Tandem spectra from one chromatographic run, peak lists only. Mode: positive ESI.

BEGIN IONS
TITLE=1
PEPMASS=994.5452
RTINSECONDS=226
117.0174 7
141.0520 7
155.0688 9
167.1157 6
177.0789 7
191.0924 9
199.0904 6
205.1063 9
214.1279 7
229.1497 8
235.1124 7
243.1278 7
247.0691 7
261.0587 7
303.0410 7
304.1389 6
325.1833 9
339.0968 7
341.1781 7
347.1561 6
358.2740 6
420.2220 9
421.2756 8
509.2411 6
574.1659 6
574.2734 6
637.2651 7
662.2473 6
671.3154 9
768.3765 100
769.3807 55
779.7620 6
924.4511 6
991.4105 10
992.0842 6
994.5411 35
END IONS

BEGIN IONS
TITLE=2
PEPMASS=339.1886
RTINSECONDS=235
77.0403 4
116.0720 4
118.0623 4
124.0771 4
126.0953 6
133.1033 4
136.0258 4
136.0744 100
137.0876 12
141.0735 4
141.1061 5
145.0544 5
145.1064 6
151.0593 4
157.1073 6
158.1401 4
159.0802 5
162.0929 5
164.0450 4
164.0694 68
165.0731 9
180.1013 4
187.1029 4
188.1002 5
212.1022 4
226.1229 5
232.1014 4
241.0818 6
END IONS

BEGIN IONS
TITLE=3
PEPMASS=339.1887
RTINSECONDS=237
101.0729 3
105.0699 5
126.0869 6
128.0709 4
130.0607 4
136.0749 100
137.0553 7
137.0785 14
140.0715 4
144.0785 4
163.0986 5
164.0706 59
165.0708 14
177.1796 4
183.0884 5
188.1329 4
205.1268 4
252.1151 4
282.1015 4
END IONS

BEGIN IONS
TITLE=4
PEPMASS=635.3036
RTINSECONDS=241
129.1012 6
136.0813 6
152.0434 5
153.0589 5
159.0930 6
167.0961 6
169.1277 6
171.0731 6
180.0447 5
180.1005 11
181.0638 6
187.1116 6
197.1147 6
212.1337 6
215.1366 8
223.1500 9
234.0929 6
244.1415 7
263.0927 6
268.1760 5
276.1335 6
279.1421 6
305.1928 7
310.2018 5
339.1616 5
343.1661 100
344.1692 23
371.1326 6
379.1130 5
445.2599 5
466.2388 9
467.2381 8
474.2254 5
602.1092 6
610.2585 5
617.3232 5
END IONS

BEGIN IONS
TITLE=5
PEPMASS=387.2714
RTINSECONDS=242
120.0796 5
131.0892 4
159.0929 5
178.1183 39
179.1211 4
205.1302 100
206.1325 15
212.0883 3
END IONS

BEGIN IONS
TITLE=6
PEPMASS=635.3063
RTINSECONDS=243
91.0560 4
136.0753 3
151.0733 3
171.0742 3
181.1070 3
182.1157 3
183.1199 3
185.1302 5
197.1248 3
223.0691 4
223.1317 3
231.1551 4
235.0633 3
286.1427 3
287.1528 3
301.1525 5
303.1632 4
309.1677 6
315.1354 6
343.1627 100
344.1689 26
345.1749 6
466.2343 5
467.2331 7
510.2225 5
512.2381 5
635.3077 15
END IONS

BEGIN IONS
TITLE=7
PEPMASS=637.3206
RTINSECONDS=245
136.0738 4
180.1008 6
187.1455 4
211.1460 7
343.1650 96
344.1715 100
345.1751 23
346.1783 4
466.2365 8
467.2419 10
469.2564 17
470.2570 10
471.2572 5
510.2209 7
511.2191 7
512.2407 15
513.2344 6
635.3076 17
637.3166 34
END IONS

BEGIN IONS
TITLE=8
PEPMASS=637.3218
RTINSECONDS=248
343.1624 100
344.1690 87
345.1703 20
466.2284 3
467.2358 7
469.2524 15
470.2558 5
510.2149 6
511.2217 3
512.2355 12
635.3047 13
637.3184 19
END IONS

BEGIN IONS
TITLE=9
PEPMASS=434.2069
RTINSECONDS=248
85.0634 7
120.0798 9
128.1048 5
130.0669 5
131.0833 5
142.0310 6
146.0627 10
152.0819 6
161.1091 8
164.0723 5
176.0834 6
180.1038 8
183.0833 9
192.0931 6
208.7749 6
211.1444 6
215.1245 6
219.1442 6
232.0864 5
235.0859 6
237.1115 8
244.1239 10
246.1291 6
248.1243 6
250.1047 11
251.1113 11
273.1256 5
277.1538 6
287.0384 6
290.2214 6
294.1428 11
303.1835 5
310.1305 100
311.1331 21
377.1419 6
434.2095 5
END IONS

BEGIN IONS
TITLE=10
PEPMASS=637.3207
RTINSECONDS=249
343.1636 64
344.1711 100
345.1749 18
469.2545 18
470.2597 5
512.2372 11
635.3094 4
637.3236 24
END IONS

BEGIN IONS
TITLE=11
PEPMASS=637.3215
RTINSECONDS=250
343.1626 40
344.1693 100
345.1732 21
469.2541 15
470.2566 5
512.2337 11
513.2350 3
637.3207 19
END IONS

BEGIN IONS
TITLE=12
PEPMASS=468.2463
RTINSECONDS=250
110.0737 8
110.9948 5
119.0531 6
135.0910 6
149.0769 6
155.0869 5
156.0732 16
165.0904 6
166.0860 8
170.1198 5
180.1017 10
189.1122 6
199.1245 7
201.1228 7
211.1224 10
212.1031 6
224.1135 8
229.1706 6
239.1378 5
252.1171 5
264.0833 5
271.1432 7
280.1110 5
284.1391 6
285.1540 19
286.1550 10
287.1327 5
289.1057 6
295.1509 7
328.1029 5
343.1662 8
344.1699 100
345.1768 54
346.1762 6
382.1266 5
463.1817 5
END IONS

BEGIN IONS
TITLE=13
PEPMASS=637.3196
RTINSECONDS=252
120.0804 3
180.0990 4
343.1608 41
344.1679 100
345.1711 23
469.2502 13
470.2538 6
512.2354 12
513.2417 5
637.3151 28
END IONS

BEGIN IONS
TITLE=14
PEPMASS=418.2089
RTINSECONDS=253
107.0482 4
107.0811 5
108.0775 4
110.0737 6
120.0777 6
124.0745 4
130.0719 4
132.0814 5
133.0983 5
146.0595 7
146.0950 6
149.0169 4
157.0499 6
165.1030 4
168.0935 4
169.0993 4
180.1023 4
188.0710 6
189.0775 6
192.0999 6
206.1158 5
207.1219 4
227.1108 4
228.0519 4
232.0941 6
233.1110 5
234.0784 5
235.1230 12
250.1415 4
254.1962 6
265.1469 6
275.2047 4
280.1737 4
294.1339 100
295.1401 30
296.1383 5
END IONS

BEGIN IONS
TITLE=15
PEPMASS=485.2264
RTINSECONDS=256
95.0631 5
95.0876 7
99.0479 6
110.0654 5
123.0371 5
126.0542 5
126.0887 10
148.0773 6
152.0716 10
161.0672 6
166.0508 10
180.1013 21
198.1084 5
208.1192 5
215.1474 5
228.1030 5
244.1228 5
257.1287 6
273.1243 6
278.1195 6
281.1382 7
289.1610 6
300.1320 5
312.1264 5
315.1388 8
328.1945 6
342.1299 5
343.1602 5
345.1462 10
359.1649 7
359.1947 7
360.1436 100
361.1481 33
374.1715 6
419.2261 5
438.2922 8
END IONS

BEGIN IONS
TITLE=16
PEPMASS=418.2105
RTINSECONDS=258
120.0809 6
234.1134 3
235.1215 10
249.1367 7
250.1432 3
294.1342 100
295.1377 24
END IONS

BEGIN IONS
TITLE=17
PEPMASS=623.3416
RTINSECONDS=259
148.0693 8
166.0855 14
180.0996 16
193.1290 6
297.1563 6
298.1180 8
299.1401 12
300.1435 7
301.1521 10
312.1385 8
313.1494 9
316.1197 8
324.1183 6
337.1236 10
339.1325 19
340.1333 12
343.1622 13
344.1740 13
345.1696 9
438.2042 11
450.1978 6
452.2157 14
453.2307 6
462.1951 10
465.2219 9
466.2347 100
467.2402 71
468.2473 41
469.2480 21
478.2020 9
480.2117 6
591.3156 22
592.3209 8
593.3235 14
603.2728 6
605.2955 6
END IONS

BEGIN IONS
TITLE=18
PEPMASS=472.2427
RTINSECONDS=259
120.0836 5
124.0760 11
168.0617 5
169.0663 6
180.1006 100
181.1040 11
182.1028 4
185.0619 3
225.0921 3
303.1617 5
345.1464 7
345.1777 10
346.1210 3
347.1637 12
348.1582 4
470.2747 4
END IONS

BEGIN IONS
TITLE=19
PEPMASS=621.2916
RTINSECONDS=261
127.0397 7
138.0580 7
164.0679 16
189.0289 7
203.0991 8
240.1168 7
247.1175 8
293.1894 7
298.1258 9
299.1422 12
301.1577 12
307.1543 8
329.1967 8
337.1135 17
338.1179 11
339.1297 37
340.1332 12
343.1671 10
344.1731 28
357.1427 7
373.1745 49
374.1732 10
383.1657 7
428.1320 7
452.2186 12
462.2024 25
464.2144 18
465.2158 16
466.2304 100
467.2385 47
468.2475 57
499.2600 10
591.3169 33
593.3333 27
603.2708 11
604.2900 11
END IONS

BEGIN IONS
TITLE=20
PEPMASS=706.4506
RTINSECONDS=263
111.0371 4
134.0928 3
173.1268 5
180.1025 11
192.0778 3
194.0925 4
205.0945 6
209.0798 4
215.1524 4
295.1938 3
301.0987 3
302.1552 4
305.0882 4
314.0985 4
344.1661 4
350.2249 3
361.1324 4
368.2429 3
381.0670 3
405.1649 3
414.2033 5
414.2354 3
420.2331 4
422.1143 3
431.1824 7
437.1646 4
439.1826 4
465.2041 4
468.2680 5
498.2688 3
506.7155 4
515.1875 4
628.1722 4
688.2883 4
692.3759 4
706.4486 100
END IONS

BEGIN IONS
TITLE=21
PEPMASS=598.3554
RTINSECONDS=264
166.0850 5
344.1700 7
345.1786 72
346.1812 26
347.1849 4
470.2646 100
471.2672 61
472.2701 11
595.3490 46
596.3527 43
END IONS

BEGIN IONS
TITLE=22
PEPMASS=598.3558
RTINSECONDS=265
166.0853 4
344.1700 7
345.1788 65
346.1815 24
347.1832 3
470.2628 100
471.2662 64
472.2691 11
595.3452 57
596.3489 54
END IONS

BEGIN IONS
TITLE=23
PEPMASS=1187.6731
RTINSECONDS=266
155.0687 4
205.1046 3
591.3086 20
592.3156 8
593.3286 88
594.3331 31
595.3453 100
596.3467 36
597.3553 8
END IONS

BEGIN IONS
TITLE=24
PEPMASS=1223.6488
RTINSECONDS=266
591.3121 6
592.3227 4
593.3272 62
594.3304 23
595.3454 100
596.3445 34
597.3510 6
1222.0128 4
END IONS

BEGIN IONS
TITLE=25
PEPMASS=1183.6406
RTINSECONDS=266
155.0676 9
205.1052 5
591.3127 47
592.3312 10
593.3312 100
594.3355 28
595.3450 64
596.3535 9
END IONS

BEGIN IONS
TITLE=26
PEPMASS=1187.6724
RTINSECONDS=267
591.3145 4
593.3317 16
594.3336 6
595.3442 100
596.3486 29
597.3516 6
END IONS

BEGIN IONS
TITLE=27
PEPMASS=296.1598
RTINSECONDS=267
83.0854 11
96.0817 5
110.0569 6
124.0748 22
125.0788 11
126.0908 65
127.0919 6
132.0794 4
134.0945 10
136.0744 12
138.0888 5
148.0729 14
150.0907 9
152.0694 26
164.0684 20
166.0853 50
167.0879 4
178.0846 22
179.0892 6
180.1006 21
206.1141 4
211.1202 25
212.1331 11
213.1364 23
225.1380 18
226.1436 5
227.1511 8
266.1407 4
269.1239 4
270.1324 9
271.1396 20
272.1459 11
283.1417 12
284.1482 11
285.1562 100
286.1563 10
END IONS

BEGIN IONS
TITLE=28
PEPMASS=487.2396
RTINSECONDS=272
108.0781 15
109.0630 9
109.0969 8
125.0633 8
133.1025 7
134.0580 6
137.0550 9
139.0498 6
150.0924 10
153.0536 12
165.0514 31
166.0816 10
168.0994 100
169.1044 8
177.1306 8
180.0987 27
181.1006 8
194.0259 11
195.0636 21
200.1424 6
218.0771 6
232.0946 7
233.0894 6
234.1536 7
235.0651 8
235.1085 7
240.0995 7
272.1294 6
293.1877 25
316.1617 7
331.1666 12
346.1827 8
348.1664 7
350.1566 7
360.1476 31
451.3073 6
END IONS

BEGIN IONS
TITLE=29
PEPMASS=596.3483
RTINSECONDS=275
126.0900 6
166.0850 6
180.1010 7
299.1729 5
300.1775 8
301.1849 7
302.1863 4
316.1078 3
343.1678 7
344.1714 20
345.1789 75
346.1818 15
452.1732 3
468.2440 3
470.2638 100
471.2663 27
472.2671 6
596.3547 18
END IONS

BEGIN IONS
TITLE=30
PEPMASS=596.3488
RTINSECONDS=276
126.0898 6
166.0851 12
300.1736 8
301.1794 9
327.1584 5
343.1616 11
344.1710 22
345.1763 81
346.1818 15
452.1630 9
468.2401 10
470.2616 100
471.2620 31
472.2789 6
593.3419 3
594.3232 6
596.3520 13
END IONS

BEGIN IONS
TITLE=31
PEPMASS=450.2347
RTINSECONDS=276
83.0824 4
84.0821 4
110.0747 5
120.0113 3
120.0777 3
124.0721 4
126.0906 10
128.0676 4
145.0489 4
148.0588 3
156.0816 4
161.1303 5
178.0828 4
179.0967 8
180.0972 5
181.0950 3
186.1201 3
202.0499 3
231.1430 4
235.1125 4
252.1009 5
254.1474 4
261.0736 4
265.1275 11
280.1150 5
304.1714 4
310.1265 6
324.1407 19
325.1505 100
326.1542 31
327.1288 6
358.2070 4
382.1054 4
406.2961 4
440.1533 4
447.2880 4
END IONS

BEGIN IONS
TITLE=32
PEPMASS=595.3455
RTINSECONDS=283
121.0285 4
122.1068 5
151.0791 4
166.0829 5
167.0630 4
177.1214 4
178.0928 5
180.0996 14
208.0716 6
223.1190 4
267.1327 4
286.1656 4
287.0869 6
291.1626 8
297.1685 4
299.0892 4
316.1186 4
325.1268 5
335.1486 4
343.1633 11
344.1710 38
345.1761 49
346.1871 10
347.1867 4
360.1743 4
375.1711 4
380.1925 4
416.1362 5
437.2116 5
468.2439 13
469.2547 9
470.2601 100
471.2664 19
472.2602 9
593.2560 4
593.3413 10
END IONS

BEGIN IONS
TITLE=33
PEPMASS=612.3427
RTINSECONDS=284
84.0795 3
136.1116 4
147.0442 4
147.1180 3
180.1002 100
181.0569 4
181.1082 10
182.0746 3
204.0988 4
274.1225 3
287.1360 4
291.1691 4
295.1133 4
296.1994 3
303.1667 20
304.1725 9
305.1738 3
317.1479 4
329.1476 4
468.2376 5
484.2816 3
485.2550 4
END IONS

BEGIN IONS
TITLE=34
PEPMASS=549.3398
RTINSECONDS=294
299.1716 91
300.1789 100
301.1834 23
424.2540 13
425.2618 15
426.2669 8
549.3373 16
END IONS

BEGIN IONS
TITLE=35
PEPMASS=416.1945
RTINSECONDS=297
109.0596 5
118.0652 11
120.0853 5
125.0971 5
130.0660 21
135.0787 6
180.0971 11
190.0837 6
201.1384 5
202.0836 6
210.0933 8
213.1039 7
219.0779 5
220.0965 12
225.0732 7
233.1844 6
251.1764 5
271.1228 5
272.1435 7
273.1185 5
287.1499 9
294.1320 12
299.1390 28
300.1416 6
313.1808 5
314.1281 6
315.2109 6
323.1326 5
326.1285 7
328.1402 9
328.1673 7
342.1528 9
356.1685 16
357.1688 13
358.1931 9
416.1942 100
END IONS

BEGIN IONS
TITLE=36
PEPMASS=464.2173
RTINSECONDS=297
83.0504 6
100.0725 7
108.0794 7
121.0627 6
127.0738 13
130.0626 13
131.0679 6
133.0846 7
148.0395 7
149.1317 6
152.0715 6
160.0708 8
164.0703 8
166.0828 11
170.9754 6
178.0821 6
180.0985 21
181.1065 12
187.1064 6
221.1225 7
229.1715 6
241.1062 6
241.1433 6
247.1335 7
264.1044 6
279.1331 6
283.1492 6
295.1418 100
296.1427 20
297.1951 6
308.1113 6
332.1631 6
381.1958 5
387.1926 7
409.3112 10
462.2500 10
END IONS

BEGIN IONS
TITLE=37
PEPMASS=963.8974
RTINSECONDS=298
116.0688 28
141.0438 9
155.0744 28
205.1086 27
206.1124 9
223.1381 10
303.1704 11
318.1754 10
331.1245 11
332.1612 9
337.0904 11
424.2707 12
425.1988 11
529.3454 9
530.3034 9
531.2659 9
531.3380 12
557.2399 9
595.3579 17
901.5995 14
932.1190 10
935.6335 15
935.8847 10
958.8984 9
959.2181 11
959.4875 19
959.6420 36
959.9093 18
960.1179 10
960.1710 13
963.8945 100
END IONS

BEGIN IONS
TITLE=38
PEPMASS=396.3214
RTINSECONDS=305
77.0404 2
98.0996 3
107.0831 5
123.0854 2
127.0746 4
136.0821 2
137.0581 3
144.0540 3
145.1087 2
146.1004 2
147.1136 3
148.0762 2
150.1255 2
156.0884 3
157.1020 2
163.0771 2
164.0632 2
164.1388 2
172.0791 2
173.1367 3
178.0870 2
191.1346 2
199.1135 2
199.1440 2
205.1921 2
209.1051 3
210.1390 2
212.1344 2
213.1593 3
220.1189 2
223.1501 3
228.1456 2
261.1559 2
269.1061 2
299.1995 2
396.3218 100
END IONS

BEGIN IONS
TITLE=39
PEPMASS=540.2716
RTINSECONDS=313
103.0366 12
110.0644 3
145.1027 4
162.1138 100
163.1165 13
228.1407 3
233.1202 4
235.1082 4
259.1445 3
277.1846 3
285.1812 4
322.2567 4
337.1596 4
343.1703 4
379.1630 6
394.2492 3
443.3710 3
481.1944 6
END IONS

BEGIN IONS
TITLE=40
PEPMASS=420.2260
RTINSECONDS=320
130.0642 36
164.0708 5
166.0836 32
180.0992 12
222.1143 4
277.1299 5
280.1177 7
289.1508 4
295.1392 100
296.1420 18
301.1474 3
END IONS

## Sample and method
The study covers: Homo sapiens, Bacteria
Instrument: Orbitrap Fusion
Preparation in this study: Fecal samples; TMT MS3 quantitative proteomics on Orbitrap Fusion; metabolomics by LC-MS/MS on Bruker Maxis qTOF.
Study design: Fecal samples from patients with ulcerative colitis of varying endoscopic severity were profiled by metabolomics and TMT metaproteomics. The design compares severity groups (UC 1 to 5) based on clinical endoscopic scores.
Title: UC Severity Multiomics MSV000082094
MassIVE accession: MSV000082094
